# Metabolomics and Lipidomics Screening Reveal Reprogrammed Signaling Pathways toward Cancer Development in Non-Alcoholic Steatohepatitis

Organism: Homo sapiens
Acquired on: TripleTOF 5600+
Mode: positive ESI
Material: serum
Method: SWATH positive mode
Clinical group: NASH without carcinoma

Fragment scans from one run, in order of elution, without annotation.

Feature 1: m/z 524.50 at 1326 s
>33%: [521.4166 503.4057 501.3918 522.4226 519.4000 517.3831 504.4103 475.3893 485.3970]
8-33%: [391.3546]

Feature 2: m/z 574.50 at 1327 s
>33%: [561.4086 551.3682 521.4193 557.3608 559.3762 553.3839 562.4135 279.2311 559.4699 555.3471]

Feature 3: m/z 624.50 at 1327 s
>33%: [617.4584 609.4509 619.4736 615.4404 621.4690 605.4147 607.4452 610.1854 618.4595 613.4288]

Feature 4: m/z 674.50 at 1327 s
>33%: [663.4529 184.0736 651.4626 672.5250 653.4206 664.4509 657.4297 659.4392 661.4166 655.4130]

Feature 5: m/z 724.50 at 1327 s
>33%: [184.0715 701.5587 702.5599 703.5723]
8-33%: [716.5455 704.5588 717.5427 680.4261 709.4444 707.4495]

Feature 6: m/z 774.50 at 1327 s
>33%: [758.5662 759.5704 760.5782 184.0714]
8-33%: [761.5831 737.4484]
<8%: [768.5842 185.0755 766.5681 738.4521]

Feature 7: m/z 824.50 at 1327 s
>33%: [822.5394 810.5977 808.5847 811.6080 806.5581 184.0717 809.5932 820.5303]
8-33%: [804.5529 807.5634]

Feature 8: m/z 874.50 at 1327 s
>33%: [856.5674 857.5468 599.5076 850.5859 858.5767 872.5760 855.5550 852.5643 859.5576 796.5273]

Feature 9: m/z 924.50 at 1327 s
>33%: [901.5259 915.6130 627.5269 911.4445 903.5303 910.5553 913.5835 904.6132 902.5242 909.5469]

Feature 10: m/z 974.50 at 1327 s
>33%: [964.4781 523.2578 963.4724 953.6453 507.2853 531.3395 487.3497 525.2683 545.2420 965.4785]

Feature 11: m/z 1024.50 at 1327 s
>33%: [561.2081 545.2488 1003.6736 599.3629 1006.6828 1018.6462 560.3777 555.3424 1014.6057 577.3730]

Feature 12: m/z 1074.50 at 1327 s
>33%: [1067.6549 577.3757 1058.6464 617.3463 1052.7489 1061.6926 533.3749 615.3520 1062.6311 1055.3318]

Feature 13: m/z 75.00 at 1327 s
>33%: [59.0497 60.0455]
8-33%: [69.0447 61.0358 53.0030 51.0243 58.0291]
<8%: [53.0396 65.0394 70.0650]

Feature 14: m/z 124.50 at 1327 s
>33%: [59.0499 118.0868 65.0386 58.0652 77.0388 121.0306 91.0546 122.0963 73.0646 109.0105]

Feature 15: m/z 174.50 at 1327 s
>33%: [158.1538]
8-33%: [149.0229 102.0883 135.1078 170.0931 159.1585 158.0991 172.1072 57.0695 151.1148]

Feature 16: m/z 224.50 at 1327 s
>33%: [205.1570 149.0215 163.1458 93.0680 135.1157 67.0533 121.0999 81.0689 79.0530 107.0848]

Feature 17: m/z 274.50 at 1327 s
>33%: [149.0218 270.2774]
8-33%: [271.2798 158.1523 81.0690 150.0253 95.0846 67.0531 57.0692 251.1993]

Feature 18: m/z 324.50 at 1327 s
>33%: [313.2744 312.3636 297.2784 241.1804]
8-33%: [270.2813 185.1188 314.2777 315.2589 265.2505 239.2365]

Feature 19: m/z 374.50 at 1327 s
>33%: [354.3351 149.0231 363.3022 369.3464 265.2502 336.3266 319.3005 339.2902 357.2958 337.3132]

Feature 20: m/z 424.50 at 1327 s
>33%: [171.1372]
8-33%: [403.3474 411.3248 405.3528 413.3393 387.3248 417.3372 401.3402 420.3318 172.1405]

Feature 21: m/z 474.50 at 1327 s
>33%: [223.1683 447.3476 431.3528 465.3651 449.3608 429.3401 433.3670 279.2306 417.3566 413.3405]

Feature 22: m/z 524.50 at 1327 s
>33%: [521.4170 503.4061 501.3914 522.4224 517.3841 504.4104 519.4014 505.3276 485.3984 502.3959]

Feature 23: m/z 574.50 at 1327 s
>33%: [561.4069 551.3676 557.3597 559.3751 553.3827 559.4662 521.4195 279.2310 562.4122 558.3677]

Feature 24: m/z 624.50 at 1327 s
>33%: [617.4584 609.4523 619.4777 615.4458 605.4158 611.4120 613.4303 603.4102 620.4724 610.1835]

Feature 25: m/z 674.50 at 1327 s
>33%: [663.4642 184.0731 651.4585 672.5242 664.4584 659.4315 665.4390 650.4393 661.4329 652.4601]

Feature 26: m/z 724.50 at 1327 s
>33%: [184.0728 701.5582 702.5607 703.5654]
8-33%: [716.5585 717.5518 185.0748 680.4352 704.5880 705.4929]

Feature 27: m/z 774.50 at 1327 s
>33%: [758.5673 759.5720 760.5797 184.0728]
8-33%: [761.5858 737.4556]
<8%: [768.5872 185.0766 766.5718 738.4607]

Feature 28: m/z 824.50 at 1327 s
>33%: [822.5415 810.6044 808.5848 811.6137 184.0745 806.5591 809.5911]
8-33%: [820.5303 804.5513 812.5969]

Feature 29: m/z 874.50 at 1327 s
>33%: [599.5021 856.5698 857.5495 852.5452 859.5554 850.5714 575.5060 872.5658 860.5588 869.5652]

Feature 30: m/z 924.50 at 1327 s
>33%: [901.5109 627.5405 911.4471 903.5292 909.5342 902.5336 924.5045 913.4539]
8-33%: [910.5421 629.5419]

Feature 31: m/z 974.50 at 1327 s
>33%: [523.2545 963.4805 955.6342 507.2856 965.5140 969.6088 953.6176 525.2644 957.5796 545.2376]

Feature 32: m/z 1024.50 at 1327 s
>33%: [561.4122 1017.6895 1015.6362 1013.6954 598.3470 545.2255 1004.6870 599.3665 567.2762 1016.7372]

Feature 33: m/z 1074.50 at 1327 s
>33%: [543.2497 1068.6733 577.3856 1072.7181 1069.6639 615.3492 1067.7207 1053.5684 1063.6833 611.3118]

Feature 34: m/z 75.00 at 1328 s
>33%: [59.0498]
8-33%: [60.0472 53.0036 69.0454 53.0396 61.0316]
<8%: [70.0645 55.0530 51.0246 72.0823]

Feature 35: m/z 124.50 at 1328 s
>33%: [59.0484 118.0850 72.0802 77.0383 65.0382 108.0798 121.0295 109.0096 73.0633 91.0535]

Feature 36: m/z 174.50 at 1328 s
>33%: [158.1537]
8-33%: [102.0920 149.0231 170.0954 93.0641 158.0993 57.0698 159.1569 152.1440]
<8%: [67.0551]

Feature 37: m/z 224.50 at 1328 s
>33%: [205.1571 163.1473 93.0690 81.0696 67.0530 149.0225 95.0839 107.0844 135.0788 121.1002]

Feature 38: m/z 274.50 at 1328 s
>33%: [149.0231 270.2800]
8-33%: [271.2832 158.1535 81.0689 67.0531 95.0846 150.0271 57.0689 251.2021]

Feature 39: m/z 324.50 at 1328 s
>33%: [313.2770 312.3661 297.2794]
8-33%: [315.2538 239.2402 241.1828 185.1186 270.2825 309.2411 314.2797]

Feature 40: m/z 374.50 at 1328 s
>33%: [357.2971 363.2961 149.0226 354.3394 265.2526 339.2876 369.3488 336.3276 337.3124 319.2997]

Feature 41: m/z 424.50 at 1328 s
>33%: [171.1395]
8-33%: [405.3446 403.3485 411.3287 387.3275 417.3412 413.3443 172.1424 420.3317 421.3402]

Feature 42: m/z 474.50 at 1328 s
>33%: [223.1709 447.3511 431.3588 465.3687 429.3461 457.3667 469.3331 449.3635 433.3682 279.2331]

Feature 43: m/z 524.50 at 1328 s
>33%: [501.3976 521.4233 503.4129 522.4276 517.3907 519.4068 505.3325 502.4045 504.4182 475.3972]

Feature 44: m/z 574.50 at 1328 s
>33%: [561.4144 557.3651 559.3815 551.3727 521.4241 553.3883]
8-33%: [279.2348 559.4721 562.4169 563.4224]

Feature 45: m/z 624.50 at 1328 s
>33%: [617.4594 615.4462 609.4544 619.4757 605.4231 607.4496 610.1878 620.4682 613.4382 618.4626]

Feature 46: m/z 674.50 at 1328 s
>33%: [663.4576 184.0743 651.4535 672.5239 664.4492 665.4564 652.4573 650.4420 655.4265 671.4337]

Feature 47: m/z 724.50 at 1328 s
>33%: [184.0728 701.5590 702.5588 703.5699]
8-33%: [716.5417 704.5663 707.4876 718.5540 717.5484 705.4913]

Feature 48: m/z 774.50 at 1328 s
>33%: [758.5714 759.5762 760.5844 184.0743]
8-33%: [761.5898 737.4539 185.0779]
<8%: [766.5753 768.5898 762.5892]

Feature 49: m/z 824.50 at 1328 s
>33%: [822.5405 808.5879 810.6008 811.6193 809.5883 184.0732 806.5654 820.5285]
8-33%: [804.5607 807.5661]

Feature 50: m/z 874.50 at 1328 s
>33%: [599.5060 858.5697 856.5613 855.5787 857.5300 874.5060 859.5659 851.5839 872.5837 850.6068]

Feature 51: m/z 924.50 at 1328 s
>33%: [901.5337 627.5397 902.5119 911.4701 903.5331 909.5329 904.5634 628.5411 912.5023]
8-33%: [921.4928]

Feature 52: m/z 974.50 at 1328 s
>33%: [523.2611 965.4908 507.2852 954.6359 955.6262 963.5020 959.4185 545.2460 546.2682 515.3672]

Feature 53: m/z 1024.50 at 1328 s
>33%: [557.3642 577.3909 521.4216 1008.7363 569.2957 562.4347 517.3751 533.3782 535.3923 561.4094]

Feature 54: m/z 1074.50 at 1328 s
>33%: [577.3790 1059.6593 561.4200 1065.6327 1063.6564 521.4175 539.4403 1070.7029 1062.6986 549.3646]

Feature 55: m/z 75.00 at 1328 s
>33%: [59.0482]
8-33%: [60.0440 69.0436 53.0025 53.0398 61.0329 65.0384 52.0322]
<8%: [67.0540 54.0388]

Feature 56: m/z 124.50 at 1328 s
>33%: [59.0488 118.0841 65.0376 122.0948 58.0641 77.0373 109.0762 108.0795 73.0634 93.0579]

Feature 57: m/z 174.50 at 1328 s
>33%: [158.1535]
8-33%: [102.0899 149.0231 135.1098 93.0620 170.0957 158.0974 159.1576 172.0983 57.0691]

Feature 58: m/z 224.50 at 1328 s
>33%: [205.1591 93.0709 163.1498 107.0853 149.0250 121.1015 91.0551 67.0547 79.0551 135.0800]

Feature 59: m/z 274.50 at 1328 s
>33%: [149.0251 270.2822]
8-33%: [271.2849 81.0711 158.1557 95.0865 67.0553 57.0708 150.0295 251.2045]

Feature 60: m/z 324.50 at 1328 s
>33%: [313.2767 312.3635 270.2822]
8-33%: [315.2527 239.2383 241.1800 314.2791 319.2948 297.2819 185.1185]
